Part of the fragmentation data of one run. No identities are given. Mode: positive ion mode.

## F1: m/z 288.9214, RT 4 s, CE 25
Large (>10%): 90.9769, 220.9340

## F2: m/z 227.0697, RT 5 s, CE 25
Small (<10%): 102.9705, 162.0068, 167.0125, 186.0428
Large (>10%): 84.9600, 90.9769, 125.9861, 143.9965, 158.9637, 163.0272

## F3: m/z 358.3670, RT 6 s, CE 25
Small (<10%): 80.9482, 90.9772, 116.0522, 168.9632, 216.2150, 220.9337, 221.9372, 298.8760, 298.9157
Large (>10%): 358.3673

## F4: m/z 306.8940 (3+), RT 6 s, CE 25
Small (<10%): 242.8880, 246.8590, 260.8863, 264.8705
Large (>10%): 88.1124, 90.9769, 158.9641, 216.8994, 238.9065, 289.1798

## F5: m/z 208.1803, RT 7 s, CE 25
Small (<10%): 120.9809, 139.1227, 162.0070, 186.0432
Large (>10%): 84.9600, 102.9705, 125.9861, 143.9965, 167.0127, 208.1810

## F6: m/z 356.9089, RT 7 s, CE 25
Small (<10%): 158.9638
Large (>10%): 90.9770, 220.9340, 288.9213

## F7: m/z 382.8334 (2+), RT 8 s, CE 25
Small (<10%): 80.9481, 81.0702, 246.9462, 254.8408, 355.8755
Large (>10%): 90.9770, 184.8884, 246.8589, 264.8690, 314.8457

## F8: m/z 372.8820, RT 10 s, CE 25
Large (>10%): 80.9482, 90.9769, 106.9509, 158.9645, 213.9065, 220.9329, 236.9073, 246.8587, 263.2373, 304.8188

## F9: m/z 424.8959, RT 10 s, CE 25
Small (<10%): 80.9481, 102.1277, 356.8474
Large (>10%): 90.9769, 220.9340, 288.9211

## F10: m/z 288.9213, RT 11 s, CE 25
Large (>10%): 90.9769, 220.9340

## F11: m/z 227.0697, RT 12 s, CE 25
Small (<10%): 102.9704, 163.0274, 167.0126
Large (>10%): 84.9601, 90.9769, 125.9861, 143.9965, 158.9638

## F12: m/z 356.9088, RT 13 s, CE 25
Large (>10%): 90.9769, 220.9340, 288.9210

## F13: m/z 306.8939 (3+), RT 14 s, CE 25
Small (<10%): 88.1123, 216.8992, 246.8589, 260.8863, 264.8692
Large (>10%): 90.9769, 158.9641, 238.9064, 289.1790

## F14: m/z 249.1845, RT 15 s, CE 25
Large (>10%): 95.0858, 121.1011, 133.1010, 137.0594, 213.1636, 214.7486, 231.1382, 231.1738, 231.2111, 249.1867

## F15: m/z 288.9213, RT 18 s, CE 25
Large (>10%): 90.9769, 220.9340

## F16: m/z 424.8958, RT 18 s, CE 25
Small (<10%): 356.8484, 374.8612
Large (>10%): 90.9769, 220.9341, 288.9213

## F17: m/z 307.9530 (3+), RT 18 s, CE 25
Large (>10%): 90.9770, 214.9964, 220.9060, 226.8927, 243.9209, 244.9031, 258.8929, 262.8869, 266.9295, 284.9373

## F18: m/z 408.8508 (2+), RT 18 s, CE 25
Large (>10%): 80.9482, 90.9769, 107.9669, 158.9638, 220.9339, 272.9431, 278.8922, 282.9051, 340.8642, 350.8912

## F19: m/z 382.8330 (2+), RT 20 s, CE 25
Small (<10%): 81.0700, 109.1016, 355.8740
Large (>10%): 80.9484, 90.9770, 184.8889, 246.8595, 246.9454, 264.8688, 314.8460

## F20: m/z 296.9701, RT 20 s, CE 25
Small (<10%): 80.9483, 95.0859, 256.2633, 261.2210
Large (>10%): 90.9770, 214.9170, 232.9277, 250.9383, 255.9436, 279.2312

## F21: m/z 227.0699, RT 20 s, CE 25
Small (<10%): 102.9705, 163.0276, 167.0125
Large (>10%): 84.9600, 90.9769, 125.9861, 143.9965, 158.9637

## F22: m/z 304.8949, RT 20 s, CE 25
Small (<10%): 84.9598, 222.9005
Large (>10%): 80.9481, 90.9770, 106.9509, 164.9198, 175.0342, 236.9075, 258.8847, 287.1625

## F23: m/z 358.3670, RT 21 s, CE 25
Small (<10%): 80.9480, 90.9771, 161.0184, 168.9634, 220.9337, 221.9372, 290.0070, 298.8770, 298.9192
Large (>10%): 358.3674

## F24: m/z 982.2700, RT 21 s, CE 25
Large (>10%): 90.9766, 158.9635, 167.0549, 239.0941, 288.9196, 299.0617, 300.0623, 355.0684, 356.0717, 359.0279

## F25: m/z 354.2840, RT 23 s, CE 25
Small (<10%): 80.9483, 87.0444, 91.0576, 119.0701, 175.1324, 285.0099
Large (>10%): 90.9770, 103.0755

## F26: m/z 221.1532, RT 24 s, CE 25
Small (<10%): 221.1516
Large (>10%): 90.9769

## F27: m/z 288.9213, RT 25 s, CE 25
Large (>10%): 90.9769, 220.9340

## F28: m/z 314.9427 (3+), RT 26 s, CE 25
Large (>10%): 139.1116, 184.8890, 203.1275, 246.8598, 246.9449, 250.9004, 259.1901, 264.8691, 268.9111, 280.2335

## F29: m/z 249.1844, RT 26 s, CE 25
Large (>10%): 81.0700, 95.0859, 107.0858, 133.1014, 137.0599, 147.1167, 189.1639, 231.1381, 231.1746, 249.1870

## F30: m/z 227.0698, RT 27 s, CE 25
Small (<10%): 102.9706, 163.0274, 167.0128
Large (>10%): 84.9601, 90.9769, 125.9862, 143.9965, 158.9638

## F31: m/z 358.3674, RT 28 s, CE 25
Small (<10%): 80.9480, 90.9768, 161.0176, 168.9636, 220.9343, 221.9374, 290.9760, 298.8769, 298.9177
Large (>10%): 358.3673

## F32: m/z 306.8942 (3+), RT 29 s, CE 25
Small (<10%): 158.9640, 216.8988, 260.8877
Large (>10%): 90.9769, 238.9070, 289.1808

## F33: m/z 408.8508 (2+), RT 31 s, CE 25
Small (<10%): 158.9635
Large (>10%): 80.9483, 90.9770, 107.9667, 220.9338, 272.9430, 278.8926, 282.9048, 340.8641, 350.8914

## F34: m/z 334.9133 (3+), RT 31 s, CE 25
Large (>10%): 90.9770, 146.9114, 164.9223, 178.9014, 204.9566, 220.9347, 232.9278, 250.9390, 266.9287, 294.8799

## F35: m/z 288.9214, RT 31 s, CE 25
Large (>10%): 90.9769, 220.9339

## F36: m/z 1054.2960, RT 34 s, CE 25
Large (>10%): 90.9769, 91.0573, 167.0549, 225.0431, 239.0947, 299.0609, 355.0688, 359.0271, 415.0380, 429.0865

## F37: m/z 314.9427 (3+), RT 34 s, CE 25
Large (>10%): 90.9770, 184.8888, 203.1274, 246.8593, 250.9004, 259.1902, 264.8691, 268.9107, 280.2346, 298.2459

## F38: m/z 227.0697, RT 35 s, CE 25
Small (<10%): 102.9705, 163.0274
Large (>10%): 84.9601, 90.9769, 125.9861, 143.9966, 158.9637

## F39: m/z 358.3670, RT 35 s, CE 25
Small (<10%): 80.9481, 90.9770, 161.0182, 168.9628, 220.9345, 221.9373, 290.0054, 298.8771, 298.9181
Large (>10%): 358.3673

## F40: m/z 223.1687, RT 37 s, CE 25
Large (>10%): 81.0702, 90.9767, 95.0859, 121.1012, 135.0804, 163.1474, 164.9202, 187.1478, 205.1585, 223.1678

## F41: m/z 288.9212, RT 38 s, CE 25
Large (>10%): 90.9769, 220.9339

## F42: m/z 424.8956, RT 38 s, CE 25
Small (<10%): 328.8629, 356.8490, 374.8591, 378.8392
Large (>10%): 90.9769, 220.9340, 288.9211

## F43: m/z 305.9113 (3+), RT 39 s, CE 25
Small (<10%): 216.3030, 222.8995
Large (>10%): 90.9770, 107.9670, 220.9341, 240.9095, 288.1959

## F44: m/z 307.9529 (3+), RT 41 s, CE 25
Large (>10%): 90.9769, 220.9058, 242.9054, 243.9210, 258.8926, 266.9252, 284.9369, 285.0086, 290.1803, 290.2134

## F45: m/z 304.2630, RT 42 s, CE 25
Small (<10%): 80.9480, 113.0597, 164.9202, 235.9102, 236.9078, 258.8820, 286.1812
Large (>10%): 90.9769, 106.9507, 304.2631

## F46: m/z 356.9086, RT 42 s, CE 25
Small (<10%): 158.9633
Large (>10%): 90.9769, 220.9340, 288.9212

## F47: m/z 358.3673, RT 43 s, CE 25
Small (<10%): 80.9478, 90.9769, 161.0183, 168.9629, 220.9339, 221.9373, 290.9754, 298.8770, 298.9199
Large (>10%): 358.3673

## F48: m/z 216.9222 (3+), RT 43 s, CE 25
Small (<10%): 89.0600, 133.1014, 143.0699
Large (>10%): 80.9482, 90.9770, 111.0441, 129.0546, 155.0700, 173.0805, 199.0954

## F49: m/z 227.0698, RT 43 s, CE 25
Small (<10%): 102.9704, 163.0273, 167.0125
Large (>10%): 84.9600, 90.9769, 125.9861, 143.9965, 158.9637

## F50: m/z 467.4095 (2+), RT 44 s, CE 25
Small (<10%): 80.9482, 155.1429
Large (>10%): 81.0702, 85.1015, 90.9770, 95.0856, 109.1010, 183.1740, 262.9223, 467.4152

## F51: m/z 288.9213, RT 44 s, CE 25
Large (>10%): 90.9769, 220.9340

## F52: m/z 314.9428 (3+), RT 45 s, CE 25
Large (>10%): 90.9770, 184.8882, 203.1273, 246.8583, 250.9004, 259.1903, 264.8696, 268.9108, 280.2341, 298.2448

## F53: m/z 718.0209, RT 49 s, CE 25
Large (>10%): 80.9479, 164.0293, 184.0730, 194.0216, 226.0447, 249.0603, 250.0628, 254.8222, 370.7380, 428.6971

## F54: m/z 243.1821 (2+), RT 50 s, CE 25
Small (<10%): 175.0336
Large (>10%): 102.0915, 106.9507, 123.1168, 176.0404, 176.0656, 226.0681, 243.1829, 302.1955, 424.3048

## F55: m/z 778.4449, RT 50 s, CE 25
Large (>10%): 80.9479, 176.0657, 216.9230, 226.0443, 249.0599, 254.8233, 264.8510, 312.0398, 390.7945, 430.6948

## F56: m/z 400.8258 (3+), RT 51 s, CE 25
Large (>10%): 80.9482, 184.0730, 194.0218, 206.8935, 216.9222, 248.0266, 249.0602, 265.0341, 298.1365, 309.1132

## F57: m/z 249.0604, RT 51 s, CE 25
Small (<10%): 112.8957, 117.9878, 118.0861
Large (>10%): 249.0604

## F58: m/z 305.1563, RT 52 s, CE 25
Small (<10%): 164.0292, 169.9855, 176.0654, 180.0030, 200.2007, 246.0186, 247.0143, 264.0812, 287.2390
Large (>10%): 305.1588

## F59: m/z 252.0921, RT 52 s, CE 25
Small (<10%): 207.0946
Large (>10%): 237.0685, 252.0919

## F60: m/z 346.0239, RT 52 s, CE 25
Small (<10%): 209.9959, 254.0881
Large (>10%): 210.0496

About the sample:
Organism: Homo sapiens
Mass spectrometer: ABI Sciex 6600 TripleTOF
Run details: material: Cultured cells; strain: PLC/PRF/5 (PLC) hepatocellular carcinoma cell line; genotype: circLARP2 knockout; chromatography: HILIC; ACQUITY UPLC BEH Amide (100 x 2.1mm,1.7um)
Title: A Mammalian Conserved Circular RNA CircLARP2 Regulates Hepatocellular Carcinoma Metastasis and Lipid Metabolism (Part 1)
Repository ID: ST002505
